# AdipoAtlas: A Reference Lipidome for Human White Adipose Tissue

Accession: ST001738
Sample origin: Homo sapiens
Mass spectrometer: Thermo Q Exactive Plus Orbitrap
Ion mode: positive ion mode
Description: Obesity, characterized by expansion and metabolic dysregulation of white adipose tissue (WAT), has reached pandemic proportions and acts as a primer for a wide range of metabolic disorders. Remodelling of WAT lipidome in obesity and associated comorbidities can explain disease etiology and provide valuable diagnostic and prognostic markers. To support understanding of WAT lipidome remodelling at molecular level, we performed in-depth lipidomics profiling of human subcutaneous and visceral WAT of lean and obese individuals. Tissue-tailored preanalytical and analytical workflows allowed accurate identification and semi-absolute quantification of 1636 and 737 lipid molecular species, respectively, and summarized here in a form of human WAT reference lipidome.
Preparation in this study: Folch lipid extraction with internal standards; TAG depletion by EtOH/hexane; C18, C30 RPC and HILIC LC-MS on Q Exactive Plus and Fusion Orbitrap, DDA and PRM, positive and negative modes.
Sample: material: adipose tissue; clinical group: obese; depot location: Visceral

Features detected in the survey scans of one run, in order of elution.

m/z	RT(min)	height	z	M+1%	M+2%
982.573	6.32	4.2e5	2	64	-
820.583	6.32	4.0e5	-	-	-
899.561	6.32	3.0e5	-	-	-
981.564	6.32	2.6e5	2	75	-
782.784	6.32	2.1e5	-	-	-
836.617	6.33	2.0e6	1	59	-
222.005	6.33	1.3e6	-	-	-
826.535	6.33	4.5e5	1	33	-
796.555	6.33	4.0e5	2	109	-
859.568	6.33	3.8e5	2	120	-
901.072	6.33	3.4e5	-	-	-
347.269	6.33	2.7e5	-	-	-
243.938	6.33	2.6e5	-	-	-
980.594	6.33	2.2e5	-	-	-
817.559	6.34	1.9e6	2	71	-
796.585	6.34	1.6e6	-	-	-
872.575	6.34	1.5e6	1	59	-
816.552	6.34	1.3e6	2	82	-
1050.561	6.34	8.9e5	1	65	-
211.012	6.34	8.5e5	-	-	-
874.591	6.34	8.1e5	1	48	26
820.622	6.34	6.5e5	-	-	-
811.574	6.34	6.3e5	2	100	-
618.778	6.34	4.9e5	2	42	-
824.584	6.34	4.5e5	1	49	-
941.571	6.34	4.2e5	2	92	-
889.563	6.34	4.0e5	-	-	-
1132.564	6.34	3.7e5	1	65	-
858.560	6.34	3.4e5	2	59	-
741.479	6.34	3.1e5	-	-	-
423.770	6.34	2.5e5	-	-	-
741.782	6.34	2.1e5	-	-	-
839.635	6.35	4.7e5	-	-	-
844.619	6.35	4.2e5	-	-	-
927.555	6.35	3.8e5	2	97	-
812.581	6.35	2.4e5	2	115	-
845.552	6.36	4.3e5	2	103	-
887.055	6.36	3.8e5	1	42	-
184.073	6.36	3.0e5	-	-	-
214.084	6.36	3.0e5	-	-	-
889.529	6.36	2.7e5	-	-	-
818.605	6.37	1.2e6	1	62	-
797.561	6.37	9.0e5	2	122	-
804.045	6.37	7.5e5	-	-	-
474.291	6.37	5.6e5	-	-	-
822.638	6.37	5.2e5	1	56	-
880.537	6.37	3.3e5	1	62	-
1188.845	6.37	3.0e5	-	-	-
969.059	6.37	2.2e5	-	-	-
787.983	6.37	2.0e5	2	91	-
1052.568	6.37	1.9e5	-	-	-
884.539	6.38	1.0e6	1	53	-
820.075	6.38	1.0e6	-	-	-
842.603	6.38	4.6e5	1	41	-
970.568	6.38	4.2e5	-	-	-
917.604	6.38	3.9e5	-	-	-
1190.355	6.38	3.6e5	-	-	-
821.624	6.38	3.1e5	-	-	-
195.640	6.38	3.0e5	-	-	-
1195.835	6.38	2.7e5	-	-	-
530.016	6.38	2.6e5	-	-	-
800.520	6.38	2.4e5	-	-	-
900.603	6.38	2.2e5	-	-	-
966.541	6.38	2.1e5	-	-	-
745.479	6.38	2.0e5	-	-	-
1189.349	6.38	1.9e5	-	-	-
181.028	6.38	1.9e6	-	-	-
410.762	6.38	9.6e5	2	63	-
198.951	6.38	5.7e5	-	-	-
793.561	6.38	5.6e5	2	97	-
785.506	6.40	4.2e5	-	-	-
285.976	6.40	2.0e5	-	-	-
158.013	6.41	1.1e6	-	-	-
780.589	6.41	3.8e5	-	-	-
390.764	6.41	3.4e5	2	55	-
199.949	6.41	2.4e5	-	-	-
176.983	6.41	1.9e5	-	-	-
202.969	6.42	1.6e6	-	-	-
820.580	6.42	9.6e5	2	63	-
790.537	6.42	4.2e5	1	62	-
214.095	6.42	3.6e5	-	-	-
1177.350	6.42	2.5e5	2	184	-
465.286	6.42	2.4e5	-	-	-
846.559	6.43	2.2e6	1	40	-
888.570	6.43	2.0e6	1	66	-
796.622	6.43	1.9e6	1	53	-
807.068	6.43	1.9e6	-	-	-
756.590	6.43	1.5e6	1	47	-
820.525	6.43	1.4e6	1	59	-
806.059	6.43	1.1e6	-	-	-
787.573	6.43	8.8e5	2	85	-
848.576	6.43	8.5e5	1	67	34
768.554	6.43	8.4e5	1	45	-
785.055	6.43	7.3e5	2	107	-
762.541	6.43	7.2e5	1	48	-
778.572	6.43	6.4e5	1	56	-
800.078	6.43	6.4e5	2	57	-
928.562	6.43	4.2e5	1	53	-
776.520	6.43	3.5e5	1	61	-
759.609	6.43	2.9e5	-	-	-
1190.860	6.43	2.4e5	2	107	-
818.509	6.43	2.4e5	-	-	-
1010.566	6.43	2.4e5	-	-	-
360.958	6.43	2.0e5	-	-	-
780.531	6.44	1.3e6	1	42	-
972.588	6.44	5.0e5	1	60	24
786.007	6.44	3.5e5	2	60	-
1180.874	6.44	2.9e5	-	-	-
971.577	6.44	2.7e5	-	-	-
817.650	6.44	2.6e5	-	-	-
855.702	6.44	2.4e5	-	-	-
775.578	6.44	2.2e5	2	114	-
170.027	6.44	2.0e5	-	-	-
828.573	6.44	2.0e5	-	-	-
787.071	6.45	1.1e6	2	99	-
799.604	6.45	5.2e5	-	-	-
1179.364	6.45	4.5e5	2	85	-
815.559	6.45	3.4e5	2	71	-
300.946	6.45	2.0e5	-	-	-
780.589	6.45	1.9e5	-	-	-
204.994	6.45	1.9e5	-	-	-
808.076	6.46	2.0e6	-	-	-
159.970	6.46	1.7e6	-	-	-
411.770	6.46	7.6e5	2	54	-
892.602	6.46	7.0e5	1	53	-
788.578	6.46	4.3e5	2	67	-
742.540	6.46	4.0e5	-	-	-
884.569	6.46	3.8e5	1	63	-
804.062	6.46	2.3e5	-	-	-
814.555	6.46	2.2e5	-	-	-
840.543	6.46	1.9e5	-	-	-
740.558	6.47	2.2e6	1	44	18
800.616	6.47	7.7e5	-	-	-
854.700	6.47	4.1e5	-	-	-
230.248	6.47	4.0e5	-	-	-
826.668	6.47	3.5e5	-	-	-
906.560	6.47	3.1e5	-	-	-
802.632	6.47	2.9e5	1	52	-
847.077	6.47	2.1e5	-	-	-
845.568	6.47	2.0e5	2	115	-
1158.358	6.47	2.0e5	-	-	-
822.540	6.48	2.2e6	1	54	-
412.777	6.48	1.2e6	2	50	-
211.012	6.48	1.1e6	-	-	-
252.045	6.48	4.6e5	-	-	-
1166.357	6.48	2.3e5	-	-	-
817.071	6.48	2.3e5	-	-	-
1181.378	6.48	2.0e5	2	92	-
1185.847	6.48	2.0e5	-	-	-
827.576	6.49	4.6e5	-	-	-
730.575	6.49	4.2e5	1	59	-
806.076	6.49	3.7e5	-	-	-
196.648	6.49	3.5e5	-	-	-
856.715	6.49	3.3e5	-	-	-
773.562	6.49	2.5e5	2	117	-
738.540	6.50	1.3e6	1	47	-
797.084	6.50	1.1e6	2	112	-
337.285	6.50	6.3e5	1	25	-
1187.865	6.50	4.2e5	2	96	-
805.068	6.50	4.1e5	-	-	-
162.969	6.50	3.4e5	-	-	-
728.559	6.50	2.9e5	-	-	-
752.558	6.50	2.6e5	-	-	-
828.684	6.51	3.4e5	-	-	-
827.672	6.51	2.7e5	-	-	-
812.603	6.51	8.1e5	-	-	-
177.055	6.51	3.3e5	-	-	-
214.085	6.51	3.2e5	-	-	-
794.566	6.52	2.3e6	2	56	-
795.573	6.52	2.3e6	2	72	-
159.970	6.52	1.9e6	-	-	-
826.573	6.52	8.3e5	-	-	-
785.085	6.52	8.2e5	-	-	-
793.557	6.52	7.4e5	2	73	-
1174.355	6.52	6.8e5	2	93	-
865.573	6.52	6.4e5	-	-	-
816.648	6.52	5.5e5	-	-	-
1187.363	6.52	5.4e5	-	-	-
792.060	6.52	4.7e5	1	80	-
801.620	6.52	3.4e5	-	-	-
832.561	6.52	2.8e5	1	59	-
792.551	6.52	2.6e5	-	-	-
798.637	6.53	4.9e5	1	58	-
800.546	6.53	4.7e5	1	34	52
1173.348	6.53	3.4e5	-	-	-
498.782	6.53	2.8e5	-	-	-
803.559	6.53	2.4e5	-	-	-
791.557	6.53	2.3e5	-	-	-
862.554	6.55	1.2e6	1	56	-
786.093	6.55	4.6e5	-	-	-
858.552	6.55	4.3e5	-	-	-
544.692	6.55	4.0e5	-	-	-
790.553	6.55	2.3e5	-	-	-
1177.881	6.55	1.9e5	-	-	-
856.537	6.56	4.1e5	-	-	-
1173.850	6.56	3.2e5	-	-	-
788.541	6.56	2.2e5	2	121	-
783.068	6.57	2.1e6	1	47	-
778.535	6.57	2.0e6	-	-	-
864.570	6.57	1.5e6	-	-	-
781.052	6.57	1.0e6	-	-	-
399.264	6.57	9.0e5	-	-	-
190.144	6.57	7.3e5	-	-	-
778.551	6.57	7.2e5	2	100	-
721.583	6.57	3.2e5	-	-	-
190.395	6.57	3.2e5	-	-	-
189.891	6.57	3.2e5	-	-	-
819.552	6.57	2.7e5	2	127	-
764.496	6.57	2.5e5	-	-	-
801.655	6.57	2.5e5	-	-	-
1159.340	6.57	2.2e5	2	124	-
822.561	6.57	2.1e5	-	-	-
818.639	6.57	2.1e5	-	-	-
782.060	6.57	2.1e6	-	-	-
399.770	6.57	1.2e6	2	56	-
189.640	6.57	6.2e5	-	-	-
1149.349	6.57	4.2e5	2	125	-
1157.862	6.57	3.4e5	1	92	-
866.576	6.57	2.5e5	-	-	-
1152.370	6.57	2.5e5	-	-	-
759.537	6.58	7.2e5	-	-	-
777.542	6.58	4.9e5	2	64	-
789.545	6.58	4.5e5	-	-	-
1159.372	6.58	2.3e5	2	142	-
398.762	6.59	1.5e6	-	-	-
1150.859	6.59	4.1e5	2	100	-
776.096	6.59	1.9e5	-	-	-
784.570	6.60	1.6e6	-	-	-
779.539	6.60	1.0e6	-	-	-
720.581	6.60	9.7e5	-	-	-
791.569	6.60	8.5e5	-	-	-
768.090	6.60	8.4e5	1	37	-
767.081	6.60	7.4e5	-	-	-
778.073	6.60	7.1e5	2	86	-
1147.331	6.60	2.1e5	-	-	-
1158.364	6.61	5.4e5	-	-	-
1151.866	6.61	2.7e5	-	-	-
774.638	6.63	1.7e6	1	53	12
758.606	6.63	1.3e6	-	-	-
760.621	6.63	1.1e6	1	49	-
774.588	6.63	7.6e5	-	-	-
704.558	6.63	6.4e5	1	42	-
765.542	6.63	4.5e5	2	113	-
489.314	6.63	3.9e5	-	-	-
857.598	6.63	3.8e5	1	86	-
188.401	6.63	3.1e5	-	-	-
739.597	6.63	2.7e5	-	-	-
545.026	6.63	2.7e5	-	-	-
1147.372	6.63	2.4e5	-	-	-
754.074	6.63	2.4e5	2	140	-
690.543	6.63	2.2e6	1	56	11
184.073	6.63	2.1e6	1	7	-
768.551	6.63	2.0e6	1	60	-
752.520	6.63	1.2e6	1	53	-
770.061	6.63	8.9e5	-	-	-
396.284	6.63	8.8e5	2	33	-
770.509	6.63	8.6e5	1	56	-
385.754	6.63	7.1e5	2	46	-
758.062	6.63	7.0e5	-	-	-
769.052	6.63	6.7e5	-	-	-
767.542	6.63	5.1e5	2	76	-
800.653	6.63	5.0e5	-	-	-
836.538	6.63	4.9e5	-	-	-
766.535	6.63	4.5e5	-	-	-
802.668	6.63	3.7e5	1	65	-
712.525	6.63	3.4e5	-	-	-
765.066	6.63	3.2e5	-	-	-
183.136	6.63	3.2e5	-	-	-
851.580	6.63	2.9e5	-	-	-
764.534	6.63	2.4e5	-	-	-
1145.860	6.63	2.4e5	2	92	-
1147.835	6.63	2.1e5	2	146	-
830.700	6.63	2.1e5	-	-	-
766.073	6.65	3.5e5	-	-	-
830.522	6.65	2.5e5	-	-	-
386.762	6.66	6.4e5	-	-	-
757.053	6.66	5.3e5	-	-	-
755.082	6.66	4.0e5	-	-	-
832.537	6.66	3.9e5	-	-	-
746.061	6.66	3.9e5	-	-	-
732.527	6.66	3.9e5	-	-	-
183.640	6.66	3.6e5	-	-	-
763.492	6.66	3.6e5	2	82	-
740.520	6.66	3.0e5	-	-	-
1123.331	6.66	2.4e5	-	-	-
1134.828	6.66	2.2e5	2	168	-
718.539	6.67	2.1e6	1	44	-
544.357	6.67	5.3e5	-	-	-
759.068	6.67	5.2e5	-	-	-
745.054	6.67	4.1e5	-	-	-
755.037	6.67	3.8e5	-	-	-
753.036	6.67	3.7e5	2	80	-
765.036	6.67	2.6e5	-	-	-
837.543	6.67	2.3e5	-	-	-
407.275	6.67	2.2e5	-	-	-
772.525	6.68	9.8e5	1	49	-
838.555	6.69	6.9e5	1	51	24
756.044	6.69	4.1e5	-	-	-
214.095	6.69	3.4e5	-	-	-
387.264	6.69	3.3e5	-	-	-
752.535	6.69	2.1e5	-	-	-
158.013	6.70	1.6e6	-	-	-
742.536	6.70	1.3e6	1	58	-
726.505	6.70	5.7e5	1	53	-
807.518	6.70	5.0e5	2	72	-
568.711	6.70	2.5e5	-	-	-
1122.826	6.70	2.3e5	1	62	-
723.600	6.70	2.1e5	-	-	-
175.985	6.70	1.4e6	-	-	-
748.623	6.70	1.3e6	1	54	17
214.084	6.70	4.0e5	-	-	-
741.526	6.70	2.4e5	-	-	-
531.325	6.72	4.0e5	2	71	-
372.746	6.72	2.9e5	2	69	-
732.046	6.72	2.0e5	-	-	-
810.523	6.73	3.2e5	1	45	-
742.029	6.73	2.5e5	-	-	-
430.228	6.73	2.4e5	-	-	-
743.037	6.74	2.9e5	-	-	-
692.523	6.75	8.9e5	1	40	10
706.573	6.75	5.7e5	1	37	-
744.494	6.75	4.0e5	-	-	-
800.580	6.75	2.5e5	-	-	-
379.772	6.75	2.2e5	-	-	-
714.505	6.75	1.9e5	-	-	-
772.548	6.76	3.2e5	-	-	-
200.947	6.76	2.1e5	-	-	-
199.039	6.76	1.3e6	-	-	-
298.186	6.76	9.8e5	1	14	-
291.075	6.76	4.8e5	-	-	-
214.084	6.76	4.2e5	-	-	-
291.084	6.77	5.4e5	-	-	-
362.957	6.77	5.1e5	-	-	-
313.066	6.77	4.2e5	-	-	-
714.541	6.77	4.0e5	-	-	-
426.988	6.77	2.4e5	-	-	-
678.507	6.78	1.7e6	1	43	9
692.559	6.78	1.6e6	1	41	10
280.954	6.78	1.1e6	-	-	-
700.489	6.78	3.7e5	1	41	-
379.095	6.78	2.6e5	-	-	-
775.568	6.78	2.2e5	-	-	-
170.027	6.78	2.2e5	-	-	-
776.580	6.78	2.2e5	-	-	-
235.118	6.78	2.1e5	-	-	-
158.154	6.79	8.1e5	-	-	-
829.532	6.79	3.2e5	-	-	-
182.118	6.79	1.9e5	-	-	-
496.304	6.81	9.8e5	-	-	-
222.005	6.81	9.4e5	-	-	-
774.565	6.81	5.2e5	-	-	-
364.953	6.81	2.0e5	-	-	-
487.299	6.81	1.9e5	2	42	-
156.042	6.82	5.2e5	-	-	-
161.968	6.82	3.7e5	-	-	-
178.144	6.82	2.1e5	-	-	-
153.114	6.83	4.1e5	-	-	-
239.978	6.85	2.8e5	-	-	-
344.985	6.86	7.8e5	-	-	-
496.806	6.86	5.0e5	-	-	-
282.950	6.86	4.5e5	-	-	-
235.012	6.86	2.0e5	-	-	-
177.981	6.87	7.1e5	-	-	-
202.994	6.87	6.4e5	-	-	-
177.055	6.87	5.6e5	-	-	-
211.013	6.88	1.3e6	-	-	-
176.023	6.88	7.1e5	-	-	-
158.973	6.89	1.0e6	-	-	-
223.097	6.89	3.3e5	-	-	-
175.985	6.89	1.8e6	-	-	-
201.072	6.89	2.7e5	-	-	-
520.795	6.89	2.4e5	-	-	-
262.982	6.90	1.9e6	-	-	-
183.062	6.90	6.7e5	1	15	17
297.991	6.90	2.7e5	-	-	-
157.084	6.90	2.7e5	-	-	-
245.079	6.90	2.2e5	-	-	-
518.318	6.91	1.6e6	-	-	-
198.989	6.91	7.6e5	-	-	-
193.986	6.91	4.1e5	-	-	-
786.007	6.91	3.5e5	2	48	-
179.035	6.93	3.2e5	-	-	-
199.039	6.94	1.8e6	-	-	-
222.005	6.94	1.2e6	-	-	-
518.819	6.94	8.7e5	1	11	-
785.506	6.94	4.5e5	-	-	-
247.004	6.94	3.2e5	1	14	-
214.085	6.95	4.8e5	-	-	-
153.114	6.97	2.3e5	-	-	-
151.098	6.97	2.0e5	-	-	-
198.951	6.98	4.7e5	-	-	-
790.559	7.01	3.4e5	1	46	-
217.050	7.02	3.5e5	-	-	-
511.328	7.03	2.6e5	-	-	-
529.682	7.03	2.2e5	-	-	-
559.033	7.07	5.0e5	3	83	-
162.969	7.08	5.2e5	-	-	-
223.097	7.08	3.3e5	-	-	-
830.033	7.08	2.4e5	-	-	-
175.985	7.09	1.6e6	-	-	-
